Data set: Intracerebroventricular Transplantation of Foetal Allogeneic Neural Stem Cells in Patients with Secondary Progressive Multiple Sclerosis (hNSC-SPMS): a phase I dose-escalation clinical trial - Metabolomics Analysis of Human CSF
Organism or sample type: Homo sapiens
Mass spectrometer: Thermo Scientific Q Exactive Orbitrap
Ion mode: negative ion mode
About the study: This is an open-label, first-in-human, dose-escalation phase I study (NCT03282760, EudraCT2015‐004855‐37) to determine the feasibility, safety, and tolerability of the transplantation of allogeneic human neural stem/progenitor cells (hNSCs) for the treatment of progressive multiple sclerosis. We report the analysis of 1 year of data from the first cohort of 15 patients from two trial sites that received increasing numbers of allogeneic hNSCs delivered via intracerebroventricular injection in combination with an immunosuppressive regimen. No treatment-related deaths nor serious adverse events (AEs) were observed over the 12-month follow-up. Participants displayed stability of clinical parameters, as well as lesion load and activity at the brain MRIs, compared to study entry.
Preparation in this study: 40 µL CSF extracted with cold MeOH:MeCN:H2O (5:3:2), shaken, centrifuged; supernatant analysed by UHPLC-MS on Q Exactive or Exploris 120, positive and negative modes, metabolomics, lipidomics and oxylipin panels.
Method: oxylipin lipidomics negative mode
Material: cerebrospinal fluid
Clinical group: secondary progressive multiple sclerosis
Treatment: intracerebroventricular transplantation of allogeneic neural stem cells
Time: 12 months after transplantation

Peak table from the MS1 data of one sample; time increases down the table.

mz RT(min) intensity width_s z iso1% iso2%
330.950 0.56 4.4e4 2 - - -
266.925 0.56 4.4e4 2 - - -
504.872 0.56 4.3e4 3 - - -
313.922 0.56 4.3e4 3 - - -
273.911 0.56 3.8e4 3 - - -
393.893 0.56 3.7e4 2 - - -
261.047 0.56 3.5e4 3 - - -
260.951 0.56 3.3e4 2 - - -
234.125 0.56 3.0e4 9 - - -
494.906 0.56 2.9e4 2 - - -
114.987 0.56 3.0e5 5 1 13 15
284.996 0.56 2.9e5 3 1 22 28
307.907 0.56 2.2e5 4 - - -
358.945 0.56 2.1e5 3 1 40 43
472.925 0.56 1.9e5 2 - - -
502.918 0.56 1.8e5 2 1 45 -
501.922 0.56 1.7e5 2 - - -
120.954 0.56 1.6e5 4 - - -
278.915 0.56 1.5e5 3 - - -
136.939 0.56 1.4e5 4 - - -
216.969 0.56 1.3e5 4 1 26 -
421.888 0.56 1.2e5 3 - - -
474.923 0.56 1.1e5 2 1 42 -
473.926 0.56 1.0e5 2 - - -
164.944 0.56 1.0e5 4 - - -
278.925 0.56 1.0e5 3 - - -
289.949 0.56 9.5e4 3 - - -
294.947 0.56 9.2e4 3 - - -
155.978 0.56 9.1e4 4 - - -
390.917 0.56 9.0e4 2 - - -
426.919 0.56 8.4e4 2 - - -
263.918 0.56 8.1e4 4 - - -
269.960 0.56 7.6e4 3 - - -
422.887 0.56 7.4e4 3 - - -
398.976 0.56 7.2e4 2 - - -
361.892 0.56 7.1e4 3 - - -
102.987 0.56 6.7e4 5 - - -
154.983 0.56 6.6e4 4 - - -
401.951 0.56 5.7e4 4 - - -
369.960 0.56 5.7e4 2 - - -
376.911 0.56 5.6e4 2 - - -
427.920 0.56 5.2e4 2 - - -
122.951 0.56 5.1e4 3 - - -
243.036 0.56 5.0e4 4 - - -
310.986 0.56 5.0e4 2 - - -
236.933 0.56 4.9e4 2 - - -
499.942 0.56 4.8e4 2 - - -
175.968 0.56 4.7e4 4 - - -
500.939 0.56 4.4e4 1 - - -
309.905 0.56 4.1e4 3 - - -
399.978 0.56 3.6e4 2 - - -
236.140 0.56 3.6e4 11 - - -
168.998 0.56 3.5e4 3 - - -
316.894 0.56 3.4e4 2 - - -
400.973 0.56 3.1e4 2 - - -
200.005 0.56 2.9e4 2 - - -
597.010 0.56 2.7e4 3 - - -
203.004 0.57 2.5e5 4 - - -
129.003 0.57 1.9e5 4 - - -
234.935 0.57 9.1e4 3 - - -
224.032 0.57 7.6e4 4 - - -
243.980 0.57 7.5e4 3 - - -
253.964 0.57 7.5e4 3 - - -
606.039 0.57 7.3e4 5 1 47 -
391.884 0.57 6.8e4 3 - - -
297.878 0.57 4.8e4 4 - - -
455.929 0.57 4.4e4 2 - - -
289.923 0.57 4.2e4 3 - - -
247.031 0.57 4.1e4 3 - - -
287.970 0.57 3.9e4 4 - - -
205.002 0.57 3.7e4 3 - - -
214.953 0.57 3.0e4 2 - - -
426.932 0.57 1.8e5 3 1 45 54
380.927 0.57 1.3e5 2 - - -
412.876 0.57 1.1e5 3 1 43 51
338.967 0.57 1.0e5 2 - - -
259.079 0.57 9.7e4 1 - - -
457.874 0.57 9.3e4 4 - - -
452.948 0.57 7.4e4 3 - - -
279.912 0.57 7.2e4 4 - - -
381.928 0.57 6.5e4 2 - - -
382.924 0.57 5.7e4 2 - - -
372.896 0.57 4.5e4 4 - - -
344.923 0.57 4.1e4 3 - - -
440.884 0.58 1.5e5 1 - - -
343.894 0.58 1.2e5 2 - - -
312.952 0.58 8.6e4 1 - - -
285.008 0.58 8.3e4 1 - - -
523.916 0.58 8.2e4 1 - - -
443.882 0.58 8.1e4 1 - - -
591.904 0.58 7.7e4 3 - - -
232.932 0.58 7.6e4 2 - - -
239.115 0.58 6.1e4 4 - - -
145.035 0.58 3.1e4 4 - - -
352.912 0.59 2.2e5 1 - - -
411.881 0.59 2.1e5 2 - - -
292.975 0.59 1.8e5 1 - - -
380.939 0.59 1.8e5 1 - - -
270.992 0.59 1.6e5 2 - - -
406.967 0.59 1.4e5 2 - - -
